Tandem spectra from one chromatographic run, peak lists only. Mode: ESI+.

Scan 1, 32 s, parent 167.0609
MAJOR:
120.0798 121.0842
MINOR:
149.0616 131.0480

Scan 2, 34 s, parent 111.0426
MAJOR:
111.0437 78.0011 97.0108 83.0506
MINOR:
99.0087 94.0653 87.9931 98.0102

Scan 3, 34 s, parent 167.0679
MAJOR:
120.0795 167.0684 121.0833
MINOR:
84.9568 139.0733 109.0604 149.0586 98.9785 111.0173 123.0400 128.0307 121.1028 143.9919

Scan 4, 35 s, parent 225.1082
MAJOR:
225.1077 140.0470
MINOR:
213.9905 123.0484 86.0966 147.1153 136.9282 141.9628 181.1478 183.1244 138.0518 111.0462 137.0990 171.0880 206.0832 154.0118 192.0389 104.9656 115.0535 123.0949 128.9323 156.9623 134.1022 179.0687 209.0557 84.0433 89.0328 172.9563

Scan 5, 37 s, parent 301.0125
MAJOR:
221.0588 186.0898 222.0572 301.0155
MINOR:
185.0837 299.1521 187.0045 223.0521 102.0886 299.1212 299.1939 81.0793 151.0398 281.1614 157.0845 170.0791 128.0659 122.0969 255.0572 269.1046 236.0998 299.0693 203.0930 84.0749 113.0578 218.9837 219.0636 252.9096

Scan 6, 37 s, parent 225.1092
MAJOR:
225.1093 113.9626 122.0931 209.0954
MINOR:
161.0321 209.1203 177.0666 111.0792 174.0336 178.1069 221.0080 137.0538 206.0722 81.0689 89.0533 154.0267 183.0138 167.0674 171.0659 143.0690 156.9513 188.0247 173.0120 194.0459 208.0977 211.0218 142.9767 155.0330

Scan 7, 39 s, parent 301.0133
MAJOR:
221.0583 186.0895 185.0843 301.0155 223.0569 222.0556 187.0868
MINOR:
299.1345 151.0358 169.0597 184.0705 86.0948 143.0665 233.0650 157.1370 256.1435 236.1067 238.2684 139.0597 168.1096 204.0317

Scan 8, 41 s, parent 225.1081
MAJOR:
225.1104
MINOR:
115.0221 173.0044 180.1158 207.1017 125.0543 139.9608 152.0811 178.0855 181.1025 206.0726 123.0791 91.0421 205.0124 215.0265 126.0759 172.0589 109.0661 138.0635 141.0108 188.1037 148.0472 179.0220 122.0227 154.9360 181.1398 209.0897

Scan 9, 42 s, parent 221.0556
MAJOR:
221.0569 186.0926 185.0832 167.0714 149.0592 196.9171
MINOR:
109.0618 187.0914 185.0400 155.0001 155.1140 96.0428 205.1005 175.0351 90.0310 151.0258 107.0566 159.0954 197.0406 165.0917 192.0046 204.0652 143.1066 144.1151 131.0567

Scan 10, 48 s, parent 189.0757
MAJOR:
146.0591 143.0730 118.0648 147.0635 144.0779 189.0748 170.0635
MINOR:
162.0641 146.0279 83.0851 91.0571 115.0545 117.0601 148.0144 155.9568 186.0716 144.0451 145.0880 159.9828 95.0859 142.0640 142.0900 170.0368 119.0683 167.9709 173.0770 160.0709

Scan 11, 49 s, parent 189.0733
MAJOR:
146.0603 144.0793 118.0624 170.0614 189.0711 143.0718
MINOR:
135.0522 145.0846 147.0590 166.0054 115.0519 132.0834 168.0533 95.0509 145.9993 170.0945 171.1071 187.0099 104.9625 117.0710 142.0660 107.0877 128.0450 159.9725 164.9848 173.0886 141.0576 117.0558

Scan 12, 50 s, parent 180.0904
MAJOR:
171.0862 180.0926 162.0814 109.0409 91.0532 118.0460 140.0400 164.0656
MINOR:
127.0494 177.0605 127.0037 121.0627 135.0444 119.9707 83.0842 80.0608 159.0294 159.9707

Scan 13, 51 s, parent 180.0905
MAJOR:
171.0854 180.0894 109.0402 118.0498 125.0939 162.0848 151.0714 107.0840
MINOR:
166.0921 153.0755 87.9465 178.0529 95.0870 167.0602 127.0490 129.1037 166.0508 165.0662 135.0549 136.0485 137.0255 174.9855 122.0650 177.0179 170.8773 139.9625 143.1085

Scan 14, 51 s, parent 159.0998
MAJOR:
141.0931 97.0636 123.0790
MINOR:
147.0501 132.0859 133.0494 141.0300 81.0693 154.9898 99.0802 118.0921 157.0826

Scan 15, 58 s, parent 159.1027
MAJOR:
141.0900 97.0638 99.0788
MINOR:
123.0761 139.0559 138.0278 116.9874 132.0810 113.0959 142.0950 89.9408

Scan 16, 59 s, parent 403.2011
MAJOR:
223.1352 241.1427 163.1142 145.0483 85.0282 129.0540 203.0514 181.0466 177.1315 151.0408 205.1248
MINOR:
121.1017 270.1504 147.0782 165.0558 144.0877 361.0870 294.0498 224.1393 260.1298 210.0747 255.0741 145.0982 233.0820 109.0248 121.0781 163.0907 387.0596

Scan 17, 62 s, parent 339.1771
MAJOR:
181.0836 183.0972 184.1020
MINOR:
182.0877 123.0692 207.0091 321.3725 157.0716 167.0932 212.9310 337.1018 87.0377 272.0355 293.0714 180.0970 323.2546 120.0786 195.0650 134.0539 198.8606 294.1104 323.1348 261.0458 181.0430 212.0882 274.1070 333.9324 190.1285

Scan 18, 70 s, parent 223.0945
MAJOR:
223.0948
MINOR:
111.0764 159.9724 86.0948 166.0347 211.0688 168.1129 133.0970 103.0742 165.0487 204.1091 210.0717 213.0643 93.0713 137.0973 182.9846 185.0639 116.0672 139.0741 206.1373 178.0919 181.0464 181.0858 214.1343 165.0857 207.0975 200.9956 125.9901

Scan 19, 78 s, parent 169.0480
MAJOR:
169.0494 141.0521 146.0438 111.0435 137.0361 151.0792
MINOR:
135.0325 109.0291 93.0686 153.0896 103.9516 81.0330 114.9647 123.0798 131.9903 100.9884 114.0253 125.0205

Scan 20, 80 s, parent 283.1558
MAJOR:
283.1567
MINOR:
161.0700 204.0343 270.9767 181.0614 191.1239 194.0659 230.0113 255.0353 216.0707 193.0506 243.9020 177.1104 145.0347 281.2167 137.0121 157.0161 179.1069 195.1194 267.0495 137.9772 268.1453 189.0840 241.0598 266.1199 266.1527 257.0687

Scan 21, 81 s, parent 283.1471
MAJOR:
283.1499 255.0372 265.1082 252.9593 222.0462 266.0875
MINOR:
267.1115 201.0791 134.9727 263.1367 169.1618 195.9191 115.0358 147.0589 175.0851 184.1016 164.0808 224.1403 130.0606 169.0104 172.9050 179.9801 223.1018 197.9018 242.9949 267.1395 207.0184 269.1478

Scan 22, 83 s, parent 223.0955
MAJOR:
223.0941
MINOR:
205.0762 206.0802 90.9485 83.0434 107.0473 176.0695 117.0312 96.0507 162.0061 209.0893 190.0419 210.0762 95.0422 207.0928 135.0683 89.0592 95.0877 147.0211 167.1003 186.0947 148.0511 126.9905 190.0873 163.1082 132.8999

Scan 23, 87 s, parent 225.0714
MAJOR:
151.0334 207.1299 213.0740 207.0976 167.0668 209.1517 120.0786 121.0995 202.1465 185.9797 103.0381 125.0465 147.1170 223.0903 138.0541 170.0501 195.0112 218.9735 180.1423 149.0572 209.0730 159.9748 165.0869 167.1041 183.0290 112.9673 201.9741 197.0340

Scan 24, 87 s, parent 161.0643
MAJOR:
161.0637 138.0455
MINOR:
141.9691 97.9659 158.0048 132.0824 120.0340 107.9536 116.9656 137.0175

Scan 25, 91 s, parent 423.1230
MAJOR:
291.0855 223.0925 139.0396 292.0895 123.0420 225.1084 165.0560 140.0406
MINOR:
380.9818 109.0991 147.0424 249.0995 271.1339 343.0701 207.0670 198.0876 208.0613 246.1407 195.1018 143.0504 166.0564 249.0708 347.9001 357.0357 179.0748 344.0000 85.0639 107.0566

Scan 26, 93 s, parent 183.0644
MAJOR:
141.9584 159.9696 165.0886 125.0562 153.0451 147.0834 90.9453 154.0900 112.9611 155.9831 155.1055 160.9654
MINOR:
99.0419 113.9620 123.0703 159.0469 142.9421 95.0486 114.9820 136.9905 177.9875 102.9457 142.9599 165.0478 85.0692 99.9552 141.0532 155.0015

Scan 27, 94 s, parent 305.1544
MAJOR:
305.1573 137.0591
MINOR:
138.0646 303.1203 226.0526 85.0258 144.1238 113.0541 200.1210 274.1168 227.0889 186.1204 201.1506 279.0855 167.0662 175.1180 241.0863 125.0444 185.0943 185.0732 256.8551 218.0479 231.0593 241.1361 84.0774 191.0729 250.9290 146.1494

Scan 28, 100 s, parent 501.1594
MAJOR:
501.1614 137.0553 299.1451 237.1157 329.0399 337.0716 301.1528 314.6844
MINOR:
187.0809 240.0563 299.0780 499.1444 331.0940 161.0622 283.1502 325.0012 333.0894 479.0793 257.0175 295.0874 153.0207 480.7171 147.0375 302.1293 180.9112 199.0846 228.9601 298.1469

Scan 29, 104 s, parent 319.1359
MAJOR:
183.0676 232.0797 200.0554 303.1393 160.9582 176.0431 134.0812 203.0659 225.0246 233.0598 298.9505 81.0347 180.0961 201.1028 307.0977 189.1249 225.0770 263.0869 285.9927 219.0675 228.0977 284.9889 271.9732 153.0470 185.8616 211.0956 218.9951 226.9895

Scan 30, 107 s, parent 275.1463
MAJOR:
275.1480 233.0132
MINOR:
86.0959 217.0928 188.0724 151.0355 205.0581 169.0763 222.0758 97.0655 185.0485 197.0799 203.0754 147.0787 174.9726 120.0831 137.0607 200.9815 114.1033 156.0076 247.0830 259.0228 273.1121 145.0756 151.9742 195.0365 217.0365 183.0964

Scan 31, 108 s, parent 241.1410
MAJOR:
241.1411 181.0879 219.0249 196.0979 94.0396 179.0296
MINOR:
89.0593 182.0840 102.0896 113.0590 155.1082 200.0370 183.0278 190.9344 216.9195 223.1368 95.0817 125.0941 131.0860 198.9344 207.0945 207.1502 222.9738 224.1634 139.0784 167.0661 115.0454 136.0471

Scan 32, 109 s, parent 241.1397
MAJOR:
241.1414 181.0822 185.0819 97.0313 125.0221
MINOR:
188.0296 110.9729 170.9065 201.0918 230.0791 227.0624 143.1111 198.8997 93.0663 146.1035 207.1378 211.0289 197.0837 183.0708 187.1187 223.0978 101.0598 170.9689 209.0721 137.0879 181.0423 121.0620 160.9983

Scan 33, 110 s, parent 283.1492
MAJOR:
283.1532 267.1415 185.0849 260.0765 265.1503 179.0965
MINOR:
123.0820 167.0671 259.0277 116.9831 151.0952 281.1379 141.0193 199.0625 250.0560 125.0636 225.0467 245.0836 142.0748 225.1125 247.0400 281.0788 99.0800 218.1142 87.0240 107.0476 141.0001 207.1300

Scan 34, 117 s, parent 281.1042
MAJOR:
259.0635 268.0700 185.0804 223.0536 281.1018 221.0781 124.9899 85.0255 195.0670 261.0287 226.0588 135.0792 250.0831 232.0551 219.0308 205.0192 98.9725 147.0435 263.1280 270.0203 117.0220 262.0740 79.0487 170.1602 191.0731 180.0505 203.0703 214.0525

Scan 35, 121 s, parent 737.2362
MAJOR:
498.1486 498.6529 185.0793 499.1558 259.0646 517.1136 186.0705 533.0974
MINOR:
231.0606 153.0559 219.0193 709.4288 294.1201 518.1259 115.0406 258.0790 350.1737 443.1676 501.1647 553.1796 203.0174 441.1836 681.4144 266.0206 445.1043 351.1049 474.1373 237.1663

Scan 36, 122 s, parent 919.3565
MAJOR:
441.1706 442.1761 621.2147 501.1428 917.0212 447.1573 235.9923 374.0376 475.2903 79.0530 357.1356 857.0050 907.9798 171.0951 259.9261 490.5957 251.0747 429.2837 541.9489 175.1143 368.1388 533.3194 684.3936 241.1421 300.1127 359.0740 463.1465 490.1664

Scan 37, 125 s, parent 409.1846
MAJOR:
409.1857 391.1942
MINOR:
407.1864 181.0450 390.1446 224.0862 214.0693 324.7023 393.1856 183.0987 331.2143 294.0835 280.1232 406.6736 151.0470 136.0614 362.1150 241.1406 252.1171 258.1312 125.0728 278.1558 340.0538 193.0830 329.8155 99.0402 180.9965 243.1314

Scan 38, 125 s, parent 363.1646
MAJOR:
363.1646 305.1623 193.0838
MINOR:
361.1835 111.0811 147.0865 303.1411 164.9805 272.0700 137.0994 181.1133 301.1244 317.0947 151.0727 312.1858 329.1594 360.2028 147.0447 173.1111 242.0477 276.0863 173.0669 289.1426 361.2191 161.9837 189.1067 251.0135 346.1612

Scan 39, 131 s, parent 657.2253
MAJOR:
271.0318 156.0130 272.0353 273.0308
MINOR:
409.1889 346.1601 107.0495 384.1757

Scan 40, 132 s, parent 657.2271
MAJOR:
271.0312 156.0100 272.0314
MINOR:
491.6748 157.0123 410.1835 207.1338 325.1620 470.9011 311.1803 283.1353 382.1233 389.2101 409.1791 327.1446 385.2363 567.5930 590.8143 359.1984 360.1328 583.6800 281.1391 361.1989 470.7961 176.1530 208.1401 226.0754 263.1665

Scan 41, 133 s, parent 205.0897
MAJOR:
205.0906 139.0509
MINOR:
163.0281 183.0744 179.8679 149.0914 148.0582 163.1687 163.0511 128.0635 95.0833 141.0901 189.1376 109.0614 113.0529 81.0659 189.0485 163.1166 158.0765 161.0667 152.0567 158.0521 85.0653 135.0822 156.0066 163.0752

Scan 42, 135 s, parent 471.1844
MAJOR:
471.1863 234.0874
MINOR:
469.1689 225.0733 469.2004 441.1591 281.1356 192.0355 177.0536 209.0803 468.1864 193.0854 469.1296 189.0631 323.1117 153.0522 324.1596 442.1370 468.2575 280.0677 283.1571 289.1599 127.0875 277.1146 219.0598 265.1353 224.1015 297.1089

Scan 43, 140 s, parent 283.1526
MAJOR:
283.1513 265.1409 281.1348 251.0887
MINOR:
266.1539 267.1918 231.0965 137.1010 225.1108 206.1322 242.0829 183.0642 189.1242 147.0788 208.0978 249.1548 219.1342 123.0814 248.1907 138.0625 122.0757 211.0157 247.2345 281.1682 179.1059 185.0970 245.0891 247.0455

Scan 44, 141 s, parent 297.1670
MAJOR:
297.1678 295.1566
MINOR:
181.0443 279.1175 203.0691 245.1023 173.0843 137.0951 191.1078 161.0891 237.0845 237.0263 141.0945 286.1774 143.1033 232.1447 177.0818 128.0618 163.0528 176.1300 236.1124 110.0918 231.9518 272.0884 167.1322 87.0434 174.9710 231.0660

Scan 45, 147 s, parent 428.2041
MAJOR:
428.2065 184.0733 104.1068
MINOR:
125.0007 411.1973 133.0844 185.0712 395.2026 245.1449 218.1487 289.1163 235.0700 258.1159 426.1762 257.1323 296.1249 305.0473 125.0569 150.0623 166.0640 208.0635 231.0877 152.1107 191.0938 239.0884 295.1091 413.1557 319.1539

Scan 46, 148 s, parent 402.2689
MAJOR:
385.2428 402.2673 89.0580 133.0774 133.0917 115.9585 177.1131 327.1983 386.2397 367.2366 239.1210 283.1700 279.1812 178.1155 318.0787 400.2101 90.0649 312.0635
MINOR:
193.0835 294.0862 270.1593 316.9752 95.0501 147.0982 185.1423 204.9604 206.1226 305.8451

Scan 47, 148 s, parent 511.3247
MAJOR:
267.1556 268.1605 265.1398
MINOR:
181.0483 285.0197 156.0127

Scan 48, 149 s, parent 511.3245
MAJOR:
267.1565 268.1591 265.1386
MINOR:
181.0525 509.2307 287.0207

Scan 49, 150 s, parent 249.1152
MAJOR:
249.1143 227.1031 161.0654
MINOR:
233.0705 161.0963 163.0269 170.0757 141.0704 187.0747 129.0672 189.0917 171.0786 171.0428 133.1013 145.0555 144.0530 189.0399 207.0532 158.0438 146.0704 217.0940 162.0577 192.0771 231.1430 115.0504 203.0638 149.0967 83.0850

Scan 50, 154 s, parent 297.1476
MAJOR:
211.0745 279.1395 297.1436 225.0921 267.0876 199.0772 226.0946 237.0903 212.0826 170.0755 295.1535 125.0533 133.1072 279.1882 131.0485 253.1098 213.0927 255.1054 127.0861 278.1911 151.1078 167.0679 191.1193 248.1560 287.0894 113.9530 135.0741 141.0793

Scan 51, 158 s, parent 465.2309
MAJOR:
465.2303 251.1279 463.2188
MINOR:
407.2262 305.1385 333.1654 369.1058 462.2299 200.0594 237.1096 463.1112 213.0240 405.2029 357.1554 107.0501 165.0563 225.1196 333.1113 143.1111 181.0501 382.1760 173.1108 292.0847 341.1201 313.6774 225.0961 249.1216 295.1337
